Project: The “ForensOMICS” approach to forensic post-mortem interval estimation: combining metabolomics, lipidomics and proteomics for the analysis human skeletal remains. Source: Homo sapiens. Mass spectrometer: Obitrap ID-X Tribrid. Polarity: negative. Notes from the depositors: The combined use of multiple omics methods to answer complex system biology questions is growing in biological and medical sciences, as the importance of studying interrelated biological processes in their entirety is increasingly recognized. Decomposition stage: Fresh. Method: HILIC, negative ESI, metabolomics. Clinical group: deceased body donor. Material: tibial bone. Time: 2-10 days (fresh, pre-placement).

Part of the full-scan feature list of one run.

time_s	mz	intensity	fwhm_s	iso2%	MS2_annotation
173	548.2951	4.5e5	6	-
173	669.4919	2.8e5	11	-
173	837.6063	2.7e6	8	16
173	563.5026	9.7e5	5	-
174	367.2425	6.8e5	11	41
175	381.1721	1.2e6	6	-
175	835.5907	7.7e5	9	-
175	683.4714	7.0e5	10	-
175	702.4783	5.3e5	6	-
175	675.4584	4.6e5	6	40
175	679.4766	1.4e6	8	15	C39H67O9-
175	711.5027	6.0e5	12	-
176	700.4653	2.9e5	9	-
176	360.2658	2.8e5	3	-
177	370.2946	4.8e5	5	-
179	655.1572	5.8e5	5	43
183	527.3935	6.2e5	7	7
185	464.3128	1.7e6	6	4	C23H47NO6P-
185	791.5652	4.2e5	12	-
187	554.3807	7.4e5	7	7	C27H57NO8P-
190	465.3388	3.6e5	7	-
197	521.3831	7.5e5	8	8
197	521.3255	3.1e5	8	-
200	731.5133	3.4e5	4	-
201	677.4740	6.0e5	9	-
201	394.2612	3.4e5	11	-
201	369.2394	3.0e5	9	-
202	795.5950	2.9e5	31	-
202	379.2675	4.3e5	9	-
202	544.3113	3.4e5	7	-
203	687.5028	4.3e6	6	12	C38H71O10-
203	383.1877	3.4e6	7	3
203	525.3778	2.3e6	5	6	C30H53O7-
203	567.5336	2.0e6	3	8
203	685.4871	8.8e5	8	-
203	615.5367	8.4e5	5	10
203	763.6429	4.0e5	5	16
203	447.3462	3.6e5	5	-
203	405.2659	3.5e5	5	-
203	697.5229	3.3e5	6	-
203	807.5960	2.9e5	33	-
204	479.3723	1.3e7	6	5	C29H51O5-
204	433.2940	1.3e6	13	4	C26H41O5-
204	709.4869	2.8e5	7	-
204	711.5029	1.1e6	12	-
204	729.5123	5.0e5	8	-
204	419.3511	4.6e5	5	-
205	727.4975	5.8e5	9	-
205	686.4902	3.8e5	8	-
205	713.5184	6.2e6	8	12
205	515.3490	3.5e6	7	32
205	479.3557	1.1e6	8	6
205	367.2425	8.2e5	9	-
205	839.6218	4.0e5	9	-
205	781.5059	3.7e5	9	-
206	542.3681	2.1e6	5	6
206	701.4778	5.3e5	13	-
206	849.6064	2.8e5	31	-
206	703.4898	1.9e6	5	39
206	495.3672	3.0e5	7	-
207	730.5092	1.7e6	5	12
207	702.4793	4.3e5	9	-
208	728.4959	5.5e5	9	-
208	585.4325	4.7e5	13	-
208	639.3548	3.3e5	6	-
209	827.4950	3.4e5	5	21
211	729.1758	7.2e5	5	51
211	403.2624	6.6e5	5	-	C28H35O2-
212	833.6120	5.9e5	19	-
215	427.2321	5.8e6	6	5
215	417.2036	7.6e5	6	38
215	381.2268	3.7e5	6	6
216	859.6270	3.7e5	10	-
217	793.5803	6.0e5	13	-
217	791.5654	3.8e5	17	-
222	819.5962	7.5e5	14	-
222	961.6011	6.1e5	6	24
222	667.4769	4.5e5	13	-
222	817.5810	3.6e5	17	-	C48H81O10-
223	821.6110	4.2e5	32	-	C48H85O10-
229	693.4922	3.3e5	16	-
229	847.6273	2.8e5	10	-
231	1025.7466	2.8e5	9	-
233	493.3694	6.5e5	11	-
238	835.6265	3.5e5	23	-
244	459.3250	4.7e5	5	8
248	763.5707	3.2e5	27	-
248	749.5544	4.2e5	19	-	C44H77O9-
252	777.5856	1.2e6	28	-
252	505.3305	2.8e5	16	8	C33H45O4-
253	751.5700	6.6e5	20	15	C44H79O9-
254	507.3858	3.1e5	11	-
254	803.1939	6.3e5	6	57
256	1151.7014	5.9e5	7	26
264	667.4770	4.2e5	13	-
266	803.6013	6.1e5	29	-
267	775.5703	3.6e5	34	-
268	651.4819	3.0e5	11	-
270	669.4920	4.0e5	17	-
273	693.4924	4.5e5	19	-
